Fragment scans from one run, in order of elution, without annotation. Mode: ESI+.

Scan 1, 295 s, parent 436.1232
m/z = 436.1211; 318.0963; 319.0978; 246.0776; 364.1047; 390.0789; 84.0794; 408.0921; 209.1348; 307.1605; 222.9169; 81.0696; 182.0929; 140.9704; 207.0611; 367.1233; 421.1826; 111.0800; 217.9281; 320.1005; 312.1319; 290.0777
Rel. Int. = 1.00; 0.72; 0.24; 0.17; 0.12; 0.09; 0.07; 0.06; 0.05; 0.04; 0.04; 0.03; 0.03; 0.03; 0.03; 0.03; 0.03; 0.03; 0.03; 0.03; 0.02; 0.02

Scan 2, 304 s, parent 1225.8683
m/z = 373.2765; 409.2974; 374.2796; 410.3007; 817.5808; 355.2660; 391.2872; 818.5844; 356.2688; 392.2904; 411.3037; 375.2825
Rel. Int. = 1.00; 0.89; 0.25; 0.23; 0.23; 0.22; 0.18; 0.12; 0.06; 0.05; 0.04; 0.04

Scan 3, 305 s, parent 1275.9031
m/z = 508.3648; 409.2974; 373.2766; 509.3681; 490.3545; 817.5809; 472.3447; 374.2799; 410.3008; 818.5845; 391.2870; 355.2658; 491.3577; 510.3712; 473.3483
Rel. Int. = 1.00; 0.56; 0.51; 0.31; 0.24; 0.21; 0.17; 0.14; 0.13; 0.10; 0.10; 0.10; 0.08; 0.05; 0.05

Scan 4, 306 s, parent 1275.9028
m/z = 508.3644; 409.2970; 373.2765; 509.3684; 490.3539; 817.5791; 472.3444; 410.2997; 374.2798; 818.5849; 355.2659; 391.2872; 491.3602; 473.3459; 510.3716; 819.5867
Rel. Int. = 1.00; 0.60; 0.55; 0.29; 0.26; 0.18; 0.17; 0.14; 0.14; 0.09; 0.09; 0.09; 0.07; 0.07; 0.06; 0.03

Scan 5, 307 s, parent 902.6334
m/z = 458.3262; 104.0702; 431.2766; 440.3200; 476.3390; 337.2556; 459.3312; 562.3141; 355.2667; 477.3488; 494.3503; 432.2818; 453.2600; 441.3221; 449.2881; 552.3277; 426.2997; 373.2778; 338.2632; 563.3214; 596.2830; 495.3561
Rel. Int. = 1.00; 0.60; 0.39; 0.35; 0.32; 0.32; 0.25; 0.24; 0.20; 0.16; 0.15; 0.13; 0.13; 0.13; 0.12; 0.11; 0.10; 0.10; 0.09; 0.08; 0.08; 0.06

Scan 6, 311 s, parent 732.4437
m/z = 530.3474; 546.3549; 327.1345; 228.1015; 531.3546; 662.4038; 272.0928; 547.3553; 600.3638; 156.0791; 601.3669; 732.4338; 472.3443; 528.3511; 582.3465; 328.1394; 182.0987; 661.3864; 510.2894; 564.3235; 532.3512; 552.3214
Rel. Int. = 1.00; 0.40; 0.37; 0.35; 0.19; 0.15; 0.14; 0.14; 0.12; 0.12; 0.11; 0.11; 0.09; 0.09; 0.08; 0.08; 0.08; 0.07; 0.06; 0.06; 0.05; 0.05

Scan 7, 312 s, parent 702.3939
m/z = 702.3920; 295.0926; 557.3572; 656.3575; 430.2947; 613.3472; 657.3483; 558.3607; 569.3661; 584.3712; 296.0929; 614.3554; 227.1059; 431.3011; 266.0751; 585.3634; 570.3575; 526.3577; 612.3560; 528.3326; 686.3802; 538.3270
Rel. Int. = 1.00; 0.18; 0.13; 0.11; 0.08; 0.07; 0.05; 0.05; 0.04; 0.04; 0.03; 0.03; 0.03; 0.02; 0.02; 0.02; 0.02; 0.01; 0.01; 0.01; 0.01; 0.01

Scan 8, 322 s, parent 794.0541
m/z = 544.3620; 486.3600; 545.3652; 504.3711; 487.3621; 468.3486; 132.1030; 337.2525; 546.3697; 522.3781; 488.3651; 469.3572; 86.0963; 505.3698
Rel. Int. = 1.00; 0.43; 0.25; 0.15; 0.15; 0.12; 0.12; 0.06; 0.06; 0.05; 0.04; 0.04; 0.04; 0.03

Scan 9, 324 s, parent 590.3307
m/z = 590.3295; 188.0733; 205.0994; 159.0930; 337.2541; 559.3532; 431.2777; 200.0549; 146.0605; 182.0428; 472.3052; 541.3452; 198.0893; 513.3475; 161.1353; 319.2456; 130.0654; 132.0825; 500.2989; 144.0848; 473.3047; 181.0622
Rel. Int. = 1.00; 0.96; 0.61; 0.21; 0.13; 0.09; 0.09; 0.08; 0.08; 0.08; 0.08; 0.06; 0.05; 0.04; 0.04; 0.04; 0.04; 0.04; 0.04; 0.04; 0.03; 0.03

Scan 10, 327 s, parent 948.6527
m/z = 520.3435; 166.0880; 521.3450; 502.3322; 538.3527; 337.2551; 503.3362; 120.0807; 539.3568; 167.0923; 556.3646; 544.3598; 355.2672; 338.2567; 522.3534; 557.3709; 578.3428; 319.2454; 474.3329
Rel. Int. = 1.00; 0.84; 0.43; 0.38; 0.28; 0.18; 0.14; 0.12; 0.10; 0.08; 0.07; 0.06; 0.05; 0.05; 0.05; 0.04; 0.04; 0.03; 0.03

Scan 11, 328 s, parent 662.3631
m/z = 228.1002; 182.0946; 198.0785; 229.1033; 110.0712; 337.2552; 659.4205; 136.0495; 227.1027; 159.1155; 355.2659; 534.3109; 147.1161; 182.0625; 149.1338; 184.0624; 474.3235; 230.1100; 181.0516; 600.3398; 152.0745; 255.2095
Rel. Int. = 1.00; 0.36; 0.20; 0.13; 0.12; 0.10; 0.09; 0.08; 0.06; 0.06; 0.05; 0.05; 0.05; 0.05; 0.04; 0.04; 0.04; 0.04; 0.04; 0.04; 0.03; 0.03

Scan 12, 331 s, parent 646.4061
m/z = 256.1329; 646.4087; 182.0946; 110.0709; 184.1107; 257.1350; 628.3943; 138.1049; 610.3903; 629.4003; 239.1074; 228.1071; 224.0961; 554.3621
Rel. Int. = 1.00; 0.94; 0.47; 0.18; 0.16; 0.15; 0.12; 0.08; 0.07; 0.06; 0.05; 0.04; 0.04; 0.03

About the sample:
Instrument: maXis
Method: maXis Q-ToF LC-MS/MS
Material: synthetic conjugated bile acid mixture (bile acids CA, CDCA, DCA, HDCA, UDCA, muricholic acids with amino acids)
Run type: standard
Dataset: Synthetic Conjugated Bile Acid Mixtures qtof
